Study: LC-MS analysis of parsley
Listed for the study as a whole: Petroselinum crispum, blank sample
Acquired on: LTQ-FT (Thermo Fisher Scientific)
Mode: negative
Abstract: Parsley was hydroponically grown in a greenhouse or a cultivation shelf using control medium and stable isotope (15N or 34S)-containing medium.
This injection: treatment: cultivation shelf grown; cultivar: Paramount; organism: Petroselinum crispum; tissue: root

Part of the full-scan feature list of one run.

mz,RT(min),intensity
516.2361,11.25,2.4e4
561.6377,11.25,2.4e4
692.6986,11.25,2.3e4
840.1536,11.25,2.2e4
345.4595,11.25,2.1e4
480.8157,11.25,2.0e4
1118.8874,11.25,1.8e4
844.0943,11.25,1.4e4
516.9775,11.29,6.8e4
562.0762,11.29,6.6e4
1124.1286,11.29,6.3e4
1120.6290,11.29,6.1e4
706.6803,11.29,6.0e4
560.3263,11.29,5.3e4
1127.6502,11.29,5.1e4
602.7359,11.29,5.0e4
614.1726,11.29,5.0e4
1122.3761,11.29,4.9e4
673.2272,11.29,4.7e4
1125.8868,11.29,4.7e4
638.6928,11.29,4.3e4
874.6030,11.29,4.1e4
846.0780,11.29,4.1e4
552.7603,11.29,3.9e4
958.5642,11.29,3.9e4
584.7634,11.29,3.7e4
847.0736,11.29,3.7e4
613.6956,11.29,3.6e4
674.4886,11.29,3.4e4
1348.9416,11.29,3.4e4
858.6302,11.29,3.4e4
690.7061,11.29,3.3e4
966.1310,11.29,3.3e4
789.6471,11.29,3.2e4
774.6674,11.29,3.1e4
559.4557,11.29,3.1e4
842.6085,11.29,2.8e4
500.8020,11.29,2.7e4
751.7779,11.29,2.7e4
480.4950,11.29,2.6e4
564.7220,11.29,2.5e4
502.5083,11.29,2.5e4
368.5072,11.29,2.4e4
708.6780,11.29,2.4e4
520.3405,11.29,2.2e4
1129.4197,11.29,2.1e4
325.1546,11.29,2.0e4
481.7811,11.29,1.9e4
750.9935,11.29,1.8e4
450.7893,11.29,1.7e4
449.9440,11.29,1.7e4
957.1383,11.29,1.7e4
958.4139,11.29,1.6e4
1164.4435,11.29,1.6e4
776.6662,11.29,1.5e4
804.6310,11.29,1.5e4
736.6692,11.32,7.2e4
860.5855,11.32,6.5e4
561.1999,11.32,5.9e4
654.7062,11.32,5.2e4
481.1371,11.32,5.1e4
518.7746,11.32,5.1e4
774.6254,11.32,5.0e4
563.8371,11.32,4.7e4
400.8249,11.32,4.6e4
942.5488,11.32,4.5e4
690.9231,11.32,4.3e4
264.8921,11.32,4.0e4
614.1543,11.32,4.0e4
536.7578,11.32,3.8e4
738.6660,11.32,3.5e4
434.8130,11.32,3.4e4
568.7896,11.32,3.4e4
820.6316,11.32,3.3e4
1110.4723,11.32,3.2e4
776.6232,11.32,3.2e4
926.5762,11.32,2.9e4
520.7170,11.32,2.9e4
826.6393,11.32,2.8e4
519.5895,11.32,2.7e4
518.0936,11.32,2.7e4
690.6645,11.32,2.7e4
310.8974,11.32,2.6e4
482.4269,11.32,2.6e4
944.5478,11.32,2.5e4
345.4684,11.32,2.1e4
559.8901,11.32,1.9e4
516.7300,11.32,1.9e4
704.7235,11.32,1.8e4
960.9720,11.32,1.8e4
517.4736,11.32,1.8e4
517.5971,11.32,1.6e4
745.5492,11.32,1.5e4
502.4918,11.32,1.5e4
163.8194,11.32,1.3e4
808.6132,11.36,7.3e4
612.6510,11.36,7.2e4
959.6914,11.36,6.5e4
892.5748,11.36,6.2e4
677.0260,11.36,5.9e4
